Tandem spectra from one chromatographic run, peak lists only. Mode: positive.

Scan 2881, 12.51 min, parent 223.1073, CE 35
MZ;relative abundance
208.9877;8
207.0725;100

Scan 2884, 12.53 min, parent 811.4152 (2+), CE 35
MZ;relative abundance
1221.5975;9
1165.5410;10
1164.5500;17
1066.5171;4
1065.5012;7
801.7537;7
793.1776;7
789.0690;4
788.1464;21
737.5124;18
736.6003;100
727.6839;5
722.6107;15
680.5045;27
679.8100;25
666.0916;11

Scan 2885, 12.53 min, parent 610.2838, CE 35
MZ;relative abundance
578.2656;8
577.3087;23
449.1847;25
448.2141;97
437.2949;5
436.1027;16
398.2110;25
397.2123;100
368.2534;10
366.2736;4
365.2360;13
236.2349;6
195.1141;15

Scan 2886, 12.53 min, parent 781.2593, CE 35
MZ;relative abundance
763.7784;7
741.1906;12
697.4576;15
694.0435;18
648.9815;27
629.2665;10
628.2845;50
553.9677;8
516.7990;16
515.8431;9
493.2300;9
474.8181;9
458.8854;17
456.9196;37
441.2332;25
364.8738;94
324.9477;100
323.8920;10
307.0746;26
285.0721;37
279.1237;18
254.9101;20

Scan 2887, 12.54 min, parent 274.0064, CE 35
MZ;relative abundance
256.1309;13
255.2271;8
250.8457;10
246.0934;5
233.0193;100
228.0101;16

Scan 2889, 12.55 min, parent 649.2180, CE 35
MZ;relative abundance
631.1331;100
618.8082;23
613.5402;22
612.7665;26
595.2086;67
552.3930;30
545.9121;30
527.1884;23
518.0798;42
502.3971;57
500.3197;17
474.4893;59
458.5560;23
457.0610;70
451.3058;32
433.1791;27
412.6808;38
393.2340;21
365.1005;24
364.0151;20
309.3666;20
306.7753;30

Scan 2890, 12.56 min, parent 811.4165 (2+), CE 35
MZ;relative abundance
1222.6378;4
1221.6620;7
1165.5444;9
1164.5570;18
1065.4696;7
802.1607;5
793.0975;9
788.9943;6
788.1376;19
737.4935;19
736.5522;100
723.6546;4
722.6407;14
680.9791;13
680.1089;48
666.0694;13

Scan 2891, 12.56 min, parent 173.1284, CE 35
MZ;relative abundance
156.1251;7
155.1612;32
149.9544;6
145.0952;14
143.0323;16
132.0928;100
129.0079;6
126.9364;13
117.0463;8
115.0480;6
99.0575;8
59.0145;5

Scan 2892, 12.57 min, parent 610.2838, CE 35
MZ;relative abundance
578.3351;8
577.2682;24
449.2289;21
448.2312;98
436.2256;13
398.2358;24
397.2350;100
368.1485;11
366.2415;4
365.2156;13
236.1298;7
195.1316;14

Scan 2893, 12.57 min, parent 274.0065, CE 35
MZ;relative abundance
265.1552;5
256.2263;10
250.8115;17
232.9998;100
230.0184;6
228.0509;18
185.9315;5

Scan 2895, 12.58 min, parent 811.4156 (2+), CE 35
MZ;relative abundance
1221.6055;7
1165.5408;8
1164.5842;17
1066.4717;4
1065.4756;6
994.4736;5
801.7275;5
793.2552;6
788.5541;9
787.8759;11
737.5316;13
736.6333;100
722.6454;11
680.9847;10
680.0357;49
666.1045;10

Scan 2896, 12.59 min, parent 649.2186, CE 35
MZ;relative abundance
633.2739;63
631.2996;100
630.5265;86
626.6441;73
622.7352;54
562.3411;75
559.8194;73
541.2900;64
517.0089;48
501.2251;58
486.3916;99
458.9107;65
457.1898;80
433.1458;71
397.2020;34
385.3607;32
365.0386;65
330.8386;63
323.1658;50
305.1001;31
284.8719;58
251.2832;60

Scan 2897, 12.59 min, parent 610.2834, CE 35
MZ;relative abundance
578.1550;7
577.2494;24
449.2865;19
448.1932;100
436.1432;13
398.3141;20
397.2386;97
368.1725;10
366.2462;4
365.1942;11
236.1382;7
195.1635;13

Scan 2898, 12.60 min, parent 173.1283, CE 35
MZ;relative abundance
163.8867;8
156.2052;8
155.0984;27
149.9219;6
145.1288;11
142.9924;9
132.0039;100
129.0971;4
127.0988;13
117.1085;7
99.0752;7

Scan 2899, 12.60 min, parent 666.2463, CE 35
MZ;relative abundance
652.0884;34
651.1362;62
649.4954;19
648.8636;100
648.1816;37
631.1245;15
616.0030;13
612.4406;18
604.9763;12
579.8520;14
549.9353;12
534.3176;16
518.1407;17
516.7819;25
515.8888;17
498.8668;19
459.9456;8
459.0725;8
458.1375;15
412.2704;13
324.8896;12
285.1051;17

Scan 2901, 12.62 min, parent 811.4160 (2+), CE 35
MZ;relative abundance
1222.5735;4
1221.5109;8
1166.5510;5
1165.5448;11
1164.6021;15
1066.5339;4
1065.5486;6
994.4158;5
801.6920;7
793.4794;10
789.1036;5
788.1042;23
737.4724;24
736.5787;100
728.1098;4
722.6406;14
680.5337;34
679.8104;28
666.0463;14

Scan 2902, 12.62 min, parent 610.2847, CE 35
MZ;relative abundance
578.4133;5
577.3463;23
449.2133;24
448.2164;100
436.1864;16
398.2997;21
397.2368;92
368.1985;10
366.2406;5
365.2469;10
236.1074;7
195.0280;16

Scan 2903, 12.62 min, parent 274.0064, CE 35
MZ;relative abundance
265.0980;39
259.0177;8
256.0479;27
255.2203;18
250.8967;17
246.0615;25
238.2960;7
232.9610;100
230.1386;8
228.0307;43
212.0828;4
210.2592;7
203.2083;5
186.0798;6
159.0924;5
137.0951;4
129.0879;6

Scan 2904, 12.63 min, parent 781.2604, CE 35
MZ;relative abundance
763.3353;32
762.7031;34
722.1354;47
698.1490;23
683.1703;34
646.1325;26
631.0954;61
627.8190;27
600.5424;38
584.6906;21
529.1118;71
524.2626;38
503.0984;21
496.9955;37
457.1871;24
432.1660;32
364.9153;37
362.8383;55
327.1335;25
325.0182;100
307.2010;33
255.7745;77

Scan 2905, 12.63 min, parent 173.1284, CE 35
MZ;relative abundance
163.8963;10
161.1680;25
156.0180;6
155.0590;34
153.1588;17
150.1200;9
145.0973;17
142.9874;11
132.0068;100
128.8718;4
127.0449;14
117.0929;9
99.1004;7
59.0186;10

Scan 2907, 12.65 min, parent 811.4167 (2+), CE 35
MZ;relative abundance
1222.6625;7
1221.5437;10
1166.6744;5
1165.5876;20
1164.4808;23
1066.4163;7
1065.4116;11
994.4777;5
801.9908;9
801.3353;6
793.5605;9
792.8947;4
788.9724;8
788.0476;31
737.9944;5
737.0008;100
736.3457;95
727.8133;6
722.6743;21
680.9871;19
680.0872;81
666.0493;21

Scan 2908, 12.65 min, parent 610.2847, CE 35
MZ;relative abundance
578.3412;9
577.3047;25
449.2170;24
448.2222;100
436.2277;11
398.3184;25
397.1976;95
368.1901;11
366.2661;5
365.1947;11
236.2223;8
195.0320;15

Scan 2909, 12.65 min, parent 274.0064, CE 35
MZ;relative abundance
265.2698;15
260.1234;9
259.1225;4
258.2792;4
256.1480;37
254.0016;5
250.8176;14
246.1758;29
244.2701;5
233.8842;5
232.9098;100
230.2196;8
227.9910;50
217.2178;4
213.9739;16
212.2192;12
202.2529;9
201.2135;7
186.0070;8
175.0934;5
148.8708;5
121.9019;5

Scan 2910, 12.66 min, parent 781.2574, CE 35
MZ;relative abundance
764.5731;31
762.9565;100
739.5268;27
712.9422;72
697.2700;73
681.4602;29
651.4335;32
630.9945;9
622.9468;10
611.1019;18
604.8378;21
589.2626;37
524.1708;31
516.7290;28
485.5597;34
459.9269;24
458.3748;39
440.0981;25
365.1866;45
325.1346;26
252.8535;26
241.9268;43

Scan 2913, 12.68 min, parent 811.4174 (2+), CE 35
MZ;relative abundance
1222.5415;5
1221.5145;6
1165.4978;11
1164.4790;16
1065.4441;7
802.0366;7
793.5426;7
789.0756;6
788.0837;15
737.5108;20
736.5834;100
722.6888;14
680.9755;9
680.0810;46
666.0921;14

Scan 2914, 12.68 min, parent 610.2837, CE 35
MZ;relative abundance
578.2363;8
577.2460;23
449.3005;22
448.1591;96
436.1525;16
398.2656;25
397.2473;100
368.1742;11
366.2637;5
365.2372;11
236.1000;8
195.0931;14

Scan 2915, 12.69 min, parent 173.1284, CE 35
MZ;relative abundance
163.9684;7
160.8943;14
155.1239;30
153.0890;13
149.9082;6
145.0866;15
143.0065;12
132.0129;100
126.9576;15
117.1439;9
99.0968;10

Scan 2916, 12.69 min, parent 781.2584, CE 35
MZ;relative abundance
772.4949;35
762.7643;100
759.0703;46
718.7440;6
698.1915;29
697.4597;15
674.5419;6
649.7537;9
648.9474;16
647.6354;42
631.3584;56
621.0088;17
608.2979;6
600.9266;8
586.3835;29
500.4471;9
478.2156;18
458.6721;9
376.0914;6
365.2160;12
327.2018;7
326.1820;13

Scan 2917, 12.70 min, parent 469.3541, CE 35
MZ;relative abundance
460.2999;4
453.7985;5
452.2596;8
451.0735;63
445.7582;5
423.7642;5
423.0379;21
378.9612;15
374.1178;4
351.0825;16
349.0671;6
340.0198;5
338.1681;4
335.2131;7
332.8271;5
308.0721;5
307.0236;100
275.0214;5
252.2377;7

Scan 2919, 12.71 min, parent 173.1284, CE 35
MZ;relative abundance
163.9766;5
156.0329;6
154.9858;34
153.1451;23
149.9800;5
145.0185;18
142.9801;13
132.0663;100
131.1663;21
127.0896;17
117.0670;10
99.0639;7

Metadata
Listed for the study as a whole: Allium tuberosum, Allium fistulosum x Allium tuberosum, Allium fistulosum, blank sample
Mass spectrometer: LTQ-FT (Thermo Fisher Scientific)
Run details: cultivar: Nakamidori; organism: Allium fistulosum x Allium tuberosum; tissue: leaf
Data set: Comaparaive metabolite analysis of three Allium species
